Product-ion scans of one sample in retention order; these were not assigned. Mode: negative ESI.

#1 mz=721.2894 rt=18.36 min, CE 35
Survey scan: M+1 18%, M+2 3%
mz <- c(217.178, 323.172, 341.049, 383.162, 412.904, 442.346, 442.993, 467.260, 485.013, 503.089, 623.412, 702.241, 703.352)
intensity <- c(18, 5, 62, 100, 16, 4, 45, 4, 5, 50, 5, 36, 19)

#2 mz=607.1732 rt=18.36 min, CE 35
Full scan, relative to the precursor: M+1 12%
mz <- c(250.087, 323.118, 341.010, 345.337, 383.206, 385.143, 420.477, 431.859, 457.450, 458.531, 477.367, 478.282, 492.351, 500.227, 503.223, 508.904, 517.279, 545.591, 563.396, 570.466, 588.284, 589.326)
intensity <- c(8, 8, 7, 5, 5, 4, 6, 5, 4, 5, 7, 5, 95, 5, 5, 5, 4, 9, 29, 4, 100, 53)

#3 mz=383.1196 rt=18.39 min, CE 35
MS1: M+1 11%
mz <- c(112.942, 118.973, 143.088, 160.866, 178.941, 184.799, 203.125, 221.051, 231.111, 235.109, 252.317, 262.977, 281.897, 289.100, 320.387, 321.121, 322.923, 336.702, 337.337, 339.277, 364.238, 365.083)
intensity <- c(19, 10, 12, 17, 79, 7, 9, 8, 9, 19, 5, 28, 8, 15, 14, 100, 16, 7, 7, 19, 26, 42)

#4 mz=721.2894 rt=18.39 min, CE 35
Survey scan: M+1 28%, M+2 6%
mz <- c(217.124, 341.166, 383.257, 412.926, 442.996, 485.095, 503.043, 622.366, 702.359, 703.420)
intensity <- c(9, 43, 100, 9, 38, 6, 45, 4, 25, 13)

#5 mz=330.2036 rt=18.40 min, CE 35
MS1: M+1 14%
mz <- c(145.148, 229.228, 286.178, 312.110)
intensity <- c(5, 7, 100, 5)

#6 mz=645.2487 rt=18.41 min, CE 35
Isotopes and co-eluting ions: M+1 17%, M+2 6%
mz <- c(370.213, 609.342, 627.247)
intensity <- c(5, 6, 100)

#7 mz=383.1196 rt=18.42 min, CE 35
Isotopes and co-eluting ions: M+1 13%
mz <- c(112.999, 118.938, 122.852, 124.928, 130.908, 140.962, 142.992, 161.016, 178.986, 184.929, 203.037, 221.048, 235.107, 263.039, 293.319, 321.180, 323.117, 338.286, 339.158, 341.175, 364.203, 365.136)
intensity <- c(23, 14, 5, 9, 5, 6, 21, 12, 26, 9, 25, 26, 24, 25, 6, 100, 8, 7, 12, 10, 18, 18)

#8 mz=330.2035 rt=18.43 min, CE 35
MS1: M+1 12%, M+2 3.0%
mz <- c(229.159, 286.204)
intensity <- c(8, 100)

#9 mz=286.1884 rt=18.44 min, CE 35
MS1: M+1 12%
mz <- c(244.182, 269.259)
intensity <- c(100, 9)

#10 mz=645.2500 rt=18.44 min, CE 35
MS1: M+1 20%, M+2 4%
mz <- c(370.261, 609.402, 627.238)
intensity <- c(6, 6, 100)

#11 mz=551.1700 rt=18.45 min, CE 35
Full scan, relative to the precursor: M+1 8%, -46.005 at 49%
mz <- c(187.001, 259.207, 405.456, 421.372, 445.064, 477.370, 487.316, 503.175, 505.112, 506.356, 507.295, 532.423, 533.361)
intensity <- c(5, 8, 4, 6, 9, 8, 4, 5, 100, 8, 5, 19, 27)

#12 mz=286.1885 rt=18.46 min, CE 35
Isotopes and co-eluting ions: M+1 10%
mz <- c(244.147, 269.145)
intensity <- c(100, 12)

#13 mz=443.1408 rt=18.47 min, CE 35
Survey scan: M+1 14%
mz <- c(200.968, 355.303, 398.327, 399.355, 412.298, 413.430, 424.388, 425.322)
intensity <- c(4, 16, 7, 8, 100, 25, 7, 7)

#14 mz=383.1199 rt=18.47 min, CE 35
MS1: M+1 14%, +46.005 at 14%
mz <- c(112.951, 118.930, 131.013, 141.052, 142.958, 148.941, 160.815, 179.087, 185.069, 202.998, 221.116, 223.204, 235.171, 262.997, 321.209, 323.026, 339.277, 341.239, 364.249, 365.244)
intensity <- c(17, 6, 8, 12, 22, 6, 16, 28, 9, 26, 18, 9, 24, 19, 100, 14, 5, 12, 13, 23)

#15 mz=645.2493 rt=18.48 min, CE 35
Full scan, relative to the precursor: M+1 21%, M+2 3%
mz <- c(370.295, 609.343, 627.226)
intensity <- c(6, 5, 100)

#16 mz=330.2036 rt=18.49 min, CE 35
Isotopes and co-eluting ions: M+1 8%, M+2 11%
mz <- c(229.154, 286.192)
intensity <- c(7, 100)

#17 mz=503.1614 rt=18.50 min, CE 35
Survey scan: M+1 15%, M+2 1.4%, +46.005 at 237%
mz <- c(178.965, 323.132, 341.014, 368.161, 374.065, 383.246, 398.222, 399.139, 412.681, 416.271, 440.460, 441.408, 443.157, 455.292, 458.344, 459.383, 467.314, 472.245, 473.318, 484.409, 485.261, 486.091)
intensity <- c(11, 8, 49, 5, 10, 44, 7, 8, 8, 15, 4, 5, 29, 15, 9, 14, 7, 8, 39, 51, 100, 9)

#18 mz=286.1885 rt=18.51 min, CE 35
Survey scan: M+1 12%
mz <- c(244.178, 269.140)
intensity <- c(100, 11)

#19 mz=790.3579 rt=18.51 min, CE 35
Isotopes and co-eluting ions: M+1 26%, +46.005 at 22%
mz <- c(244.231, 286.251, 341.001, 383.223, 503.120, 771.307, 772.405)
intensity <- c(11, 100, 10, 15, 5, 7, 5)

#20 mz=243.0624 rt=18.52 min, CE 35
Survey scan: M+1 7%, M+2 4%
mz <- c(152.940, 182.983)
intensity <- c(100, 21)

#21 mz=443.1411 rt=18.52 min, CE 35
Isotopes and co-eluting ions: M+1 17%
mz <- c(201.185, 355.273, 356.322, 381.223, 398.401, 399.299, 412.266, 413.390, 424.320, 425.211)
intensity <- c(4, 14, 5, 4, 5, 5, 100, 43, 10, 18)

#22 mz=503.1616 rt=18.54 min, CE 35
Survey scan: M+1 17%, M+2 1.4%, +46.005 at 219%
mz <- c(179.036, 286.234, 340.941, 369.240, 373.253, 374.220, 383.246, 399.264, 413.050, 415.420, 416.293, 441.449, 442.956, 455.229, 458.367, 459.385, 472.523, 473.379, 484.413, 485.255, 486.394)
intensity <- c(9, 6, 62, 6, 6, 6, 54, 7, 18, 7, 16, 7, 57, 13, 11, 16, 20, 32, 75, 100, 9)

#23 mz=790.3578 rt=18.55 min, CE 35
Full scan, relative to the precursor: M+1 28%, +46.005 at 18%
mz <- c(244.203, 286.172, 341.058, 383.207, 502.488, 771.497, 772.479)
intensity <- c(12, 100, 6, 13, 5, 6, 5)

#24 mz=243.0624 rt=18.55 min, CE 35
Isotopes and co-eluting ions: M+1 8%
mz <- c(152.985, 183.052)
intensity <- c(100, 21)

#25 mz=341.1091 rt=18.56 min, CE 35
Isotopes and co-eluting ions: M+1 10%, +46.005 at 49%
mz <- c(101.042, 142.903, 144.973, 179.041, 221.153, 225.098, 226.172, 238.235, 242.276, 243.121, 252.026, 253.135, 254.035, 266.177, 281.164, 295.191, 296.322, 297.102, 310.187, 311.145, 323.158, 324.148)
intensity <- c(10, 25, 11, 100, 34, 11, 32, 19, 12, 59, 11, 23, 13, 23, 12, 12, 14, 43, 64, 19, 83, 35)

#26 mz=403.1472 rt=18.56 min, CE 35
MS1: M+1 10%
mz <- c(229.147, 257.159, 258.192, 287.080, 288.134, 311.185, 329.205, 341.230, 355.255, 367.280, 373.165, 384.275, 385.150)
intensity <- c(6, 100, 21, 34, 39, 4, 13, 7, 5, 11, 73, 4, 32)

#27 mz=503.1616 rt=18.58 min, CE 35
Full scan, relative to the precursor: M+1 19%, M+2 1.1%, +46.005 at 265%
mz <- c(323.145, 341.048, 368.129, 373.227, 383.301, 386.220, 398.318, 399.307, 404.185, 413.155, 415.499, 441.320, 442.960, 455.206, 458.544, 459.363, 467.113, 472.260, 473.268, 484.341, 485.276, 486.302)
intensity <- c(6, 49, 5, 4, 39, 6, 6, 9, 5, 8, 9, 9, 28, 9, 8, 16, 8, 22, 26, 100, 83, 5)

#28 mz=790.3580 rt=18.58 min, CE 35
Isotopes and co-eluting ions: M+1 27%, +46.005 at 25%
mz <- c(244.234, 286.295, 341.134, 383.173, 503.270, 771.412, 772.400)
intensity <- c(21, 100, 11, 16, 7, 4, 7)

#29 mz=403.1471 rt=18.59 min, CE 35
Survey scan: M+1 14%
mz <- c(229.195, 257.120, 258.179, 287.061, 288.161, 311.144, 329.201, 341.184, 355.214, 367.235, 373.184, 384.336, 385.190)
intensity <- c(6, 100, 19, 30, 38, 4, 14, 8, 6, 11, 78, 5, 34)

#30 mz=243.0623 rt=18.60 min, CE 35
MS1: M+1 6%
mz <- c(152.950, 183.040)
intensity <- c(100, 20)

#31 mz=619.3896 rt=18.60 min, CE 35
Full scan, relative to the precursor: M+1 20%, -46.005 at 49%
mz <- c(263.209, 331.143, 332.134, 341.161, 490.260, 501.456, 503.343, 504.354, 527.403, 529.322, 557.325, 571.340, 572.974, 575.246, 576.513, 583.638, 589.589, 601.280, 602.020)
intensity <- c(4, 8, 5, 5, 6, 5, 5, 13, 8, 6, 25, 8, 14, 18, 9, 9, 5, 100, 9)

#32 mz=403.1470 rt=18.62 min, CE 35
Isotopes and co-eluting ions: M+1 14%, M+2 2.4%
mz <- c(229.158, 257.132, 258.125, 287.075, 288.151, 311.269, 329.245, 341.247, 355.134, 367.267, 373.185, 384.196, 385.279)
intensity <- c(8, 100, 20, 30, 39, 4, 12, 5, 8, 10, 69, 6, 33)

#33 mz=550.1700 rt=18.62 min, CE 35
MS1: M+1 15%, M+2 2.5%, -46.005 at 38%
mz <- c(259.145, 286.302, 383.126, 387.115, 430.136, 459.386, 486.009, 502.964, 504.102, 505.558, 506.318, 514.233, 531.136, 532.292, 540.829)
intensity <- c(6, 10, 4, 6, 21, 4, 8, 36, 100, 10, 15, 4, 36, 26, 7)

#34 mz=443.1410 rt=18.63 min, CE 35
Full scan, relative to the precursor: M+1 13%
mz <- c(171.137, 201.080, 313.024, 355.337, 356.285, 381.240, 397.300, 398.190, 399.287, 400.370, 412.284, 413.277, 424.390, 425.260)
intensity <- c(5, 6, 5, 13, 9, 6, 5, 5, 9, 5, 100, 34, 12, 15)

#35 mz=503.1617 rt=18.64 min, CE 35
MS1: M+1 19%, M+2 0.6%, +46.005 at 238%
mz <- c(242.221, 261.183, 286.167, 341.173, 342.158, 370.133, 384.250, 388.347, 389.262, 399.269, 441.297, 442.401, 443.362, 444.205, 459.381, 460.355, 469.264, 473.224, 474.189, 485.289, 486.376, 487.339)
intensity <- c(5, 6, 7, 8, 9, 5, 20, 7, 8, 6, 25, 11, 8, 9, 50, 23, 9, 12, 13, 64, 100, 5)

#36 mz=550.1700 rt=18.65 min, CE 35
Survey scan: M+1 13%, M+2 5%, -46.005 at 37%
mz <- c(259.236, 286.328, 305.194, 342.183, 383.297, 387.245, 413.259, 414.212, 430.246, 434.290, 443.828, 459.300, 484.383, 487.050, 503.082, 504.062, 505.279, 506.195, 531.321, 532.307, 533.210)
intensity <- c(5, 9, 5, 5, 7, 7, 5, 5, 21, 4, 7, 4, 5, 7, 14, 100, 7, 16, 30, 31, 5)

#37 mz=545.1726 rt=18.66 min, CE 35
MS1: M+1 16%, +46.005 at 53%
mz <- c(160.926, 365.240, 383.085, 425.247, 430.264, 438.149, 455.417, 456.393, 467.141, 485.023, 492.333, 500.334, 501.429, 509.399, 510.372, 514.453, 515.340, 526.279, 527.259)
intensity <- c(4, 4, 10, 6, 9, 5, 6, 11, 6, 86, 11, 11, 12, 16, 5, 7, 4, 25, 100)

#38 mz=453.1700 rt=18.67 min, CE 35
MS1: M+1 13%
mz <- c(141.924, 153.982, 159.933, 177.932, 184.038, 185.997, 201.922, 242.844, 244.096, 262.009, 284.901, 303.041, 304.071, 345.065, 362.347, 363.080, 407.205, 408.317, 409.281, 434.259, 435.326)
intensity <- c(7, 12, 5, 5, 33, 14, 20, 18, 6, 11, 5, 22, 8, 22, 13, 100, 8, 4, 13, 12, 17)

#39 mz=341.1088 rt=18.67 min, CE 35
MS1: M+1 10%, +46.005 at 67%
mz <- c(131.027, 145.001, 154.873, 179.069, 195.159, 210.189, 222.105, 225.048, 226.018, 238.238, 249.095, 252.108, 253.056, 254.132, 278.240, 296.300, 297.130, 310.262, 311.295, 322.137, 323.290, 324.229)
intensity <- c(17, 34, 12, 30, 11, 23, 8, 61, 42, 22, 7, 21, 7, 8, 10, 9, 22, 100, 25, 70, 62, 9)

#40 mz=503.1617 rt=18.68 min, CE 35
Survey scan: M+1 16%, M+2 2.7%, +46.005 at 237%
mz <- c(342.077, 355.147, 357.132, 383.924, 385.156, 389.244, 399.170, 402.324, 403.281, 424.287, 441.343, 442.231, 444.094, 459.397, 460.330, 473.278, 474.315, 485.454, 486.382, 487.473)
intensity <- c(5, 7, 4, 10, 8, 11, 5, 5, 6, 5, 9, 27, 10, 38, 41, 8, 6, 38, 100, 8)

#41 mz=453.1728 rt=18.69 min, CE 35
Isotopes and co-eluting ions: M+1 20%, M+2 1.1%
mz <- c(154.008, 183.937, 186.038, 202.063, 242.921, 262.060, 303.152, 303.910, 345.202, 363.083, 435.361)
intensity <- c(13, 17, 7, 11, 13, 4, 17, 9, 10, 100, 14)

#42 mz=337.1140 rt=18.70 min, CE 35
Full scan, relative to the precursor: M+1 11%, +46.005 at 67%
mz <- c(100.961, 110.889, 114.937, 124.940, 128.932, 130.858, 145.072, 147.069, 162.948, 172.934, 191.060, 247.048, 293.076, 294.179, 295.230, 319.203)
intensity <- c(15, 15, 8, 7, 12, 5, 6, 8, 6, 5, 14, 100, 19, 71, 15, 14)

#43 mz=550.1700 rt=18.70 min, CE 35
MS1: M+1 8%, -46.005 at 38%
mz <- c(257.149, 305.078, 340.733, 341.925, 383.305, 387.341, 396.160, 421.196, 430.184, 431.187, 434.834, 460.422, 503.048, 504.120, 505.282, 506.294, 514.183, 520.378, 526.039, 531.305, 532.177, 540.983)
intensity <- c(11, 18, 12, 12, 12, 26, 11, 23, 11, 20, 24, 13, 76, 90, 31, 98, 12, 13, 14, 100, 99, 38)

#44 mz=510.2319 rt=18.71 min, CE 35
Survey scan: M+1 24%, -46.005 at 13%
mz <- c(224.021, 242.034, 395.287, 492.291, 493.326)
intensity <- c(10, 38, 18, 100, 8)

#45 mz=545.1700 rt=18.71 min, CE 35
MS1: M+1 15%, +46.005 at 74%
mz <- c(357.303, 383.083, 396.108, 429.223, 430.343, 456.253, 482.363, 483.451, 485.164, 498.966, 500.309, 501.322, 503.373, 508.409, 509.269, 514.421, 515.336, 526.358, 527.291)
intensity <- c(4, 5, 5, 6, 10, 9, 8, 4, 30, 6, 31, 21, 4, 5, 12, 19, 10, 71, 100)

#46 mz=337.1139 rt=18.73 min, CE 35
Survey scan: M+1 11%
mz <- c(100.883, 110.929, 114.930, 124.948, 128.886, 144.954, 146.886, 153.998, 162.970, 172.928, 191.018, 247.125, 293.076, 294.247, 319.295)
intensity <- c(16, 13, 4, 8, 9, 4, 11, 4, 8, 5, 16, 100, 18, 15, 14)

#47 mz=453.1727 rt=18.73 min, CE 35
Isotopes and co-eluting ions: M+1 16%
mz <- c(145.126, 159.877, 184.141, 193.108, 240.154, 243.855, 267.191, 302.978, 303.997, 324.139, 346.420, 355.370, 362.740, 377.264, 378.237, 408.333, 409.406, 422.233, 423.516, 434.201, 435.405, 443.429)
intensity <- c(9, 12, 20, 10, 16, 13, 10, 24, 12, 33, 12, 9, 60, 9, 17, 36, 9, 32, 19, 64, 100, 48)

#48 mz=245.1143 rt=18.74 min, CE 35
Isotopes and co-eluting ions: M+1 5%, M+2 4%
mz <- c(115.982, 127.976, 201.204, 226.173, 227.108)
intensity <- c(13, 14, 11, 64, 100)

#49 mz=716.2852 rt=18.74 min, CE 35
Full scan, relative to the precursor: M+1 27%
mz <- c(512.301, 569.333, 680.422, 697.544, 698.385)
intensity <- c(4, 23, 17, 23, 100)

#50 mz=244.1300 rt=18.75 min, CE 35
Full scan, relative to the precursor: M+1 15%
mz <- c(226.081)
intensity <- c(100)

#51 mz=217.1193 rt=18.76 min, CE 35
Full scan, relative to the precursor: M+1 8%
mz <- c(130.095, 143.029, 187.055)
intensity <- c(4, 5, 100)

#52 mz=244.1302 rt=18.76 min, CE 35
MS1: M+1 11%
mz <- c(116.069, 226.082)
intensity <- c(8, 100)

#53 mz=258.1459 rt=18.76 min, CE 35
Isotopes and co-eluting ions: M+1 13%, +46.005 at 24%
mz <- c(126.973, 214.212, 222.143, 240.151)
intensity <- c(5, 13, 7, 100)

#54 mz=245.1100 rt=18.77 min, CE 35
mz <- c(116.077, 128.080, 130.064, 183.116, 201.218, 209.076, 226.182, 227.085)
intensity <- c(20, 10, 18, 7, 29, 9, 89, 100)

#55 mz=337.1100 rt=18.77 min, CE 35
mz <- c(100.946, 109.968, 110.997, 125.010, 128.927, 145.053, 147.098, 154.081, 162.896, 179.933, 191.022, 200.048, 208.098, 221.194, 247.097, 252.266, 257.180, 265.242, 275.214, 293.265, 294.271, 319.210)
intensity <- c(11, 11, 10, 14, 7, 12, 10, 56, 20, 9, 20, 11, 19, 23, 100, 14, 17, 21, 32, 21, 11, 70)

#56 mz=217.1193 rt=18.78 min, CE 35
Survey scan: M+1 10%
mz <- c(129.989, 143.105, 187.082)
intensity <- c(5, 6, 100)

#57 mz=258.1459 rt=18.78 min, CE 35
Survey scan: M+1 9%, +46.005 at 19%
mz <- c(127.076, 196.191, 214.228, 222.223, 240.140)
intensity <- c(5, 5, 8, 8, 100)

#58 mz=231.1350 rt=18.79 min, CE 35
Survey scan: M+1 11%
mz <- c(143.144, 187.088)
intensity <- c(5, 100)

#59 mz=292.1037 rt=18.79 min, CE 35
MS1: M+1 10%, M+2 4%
mz <- c(88.883, 141.947, 144.107, 145.106, 156.199, 164.074, 201.917, 248.243, 262.028)
intensity <- c(44, 36, 8, 13, 8, 6, 100, 9, 4)

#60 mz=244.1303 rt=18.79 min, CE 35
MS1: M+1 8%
mz <- c(87.994, 115.978, 182.056, 183.079, 200.047, 226.099, 227.097)
intensity <- c(7, 30, 6, 13, 11, 100, 15)

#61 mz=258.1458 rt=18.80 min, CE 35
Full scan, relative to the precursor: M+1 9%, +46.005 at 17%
mz <- c(222.199, 240.111)
intensity <- c(6, 100)

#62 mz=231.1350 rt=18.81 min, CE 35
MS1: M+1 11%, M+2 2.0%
mz <- c(143.083, 187.041)
intensity <- c(5, 100)

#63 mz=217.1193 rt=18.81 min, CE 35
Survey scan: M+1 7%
mz <- c(130.075, 143.039, 173.055, 187.075)
intensity <- c(6, 6, 6, 100)

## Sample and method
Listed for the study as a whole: food metagenome, blank sample
Acquired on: LTQ-FT (Thermo Fisher Scientific)
Run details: organism: food metagenome; food: Natto
Dataset: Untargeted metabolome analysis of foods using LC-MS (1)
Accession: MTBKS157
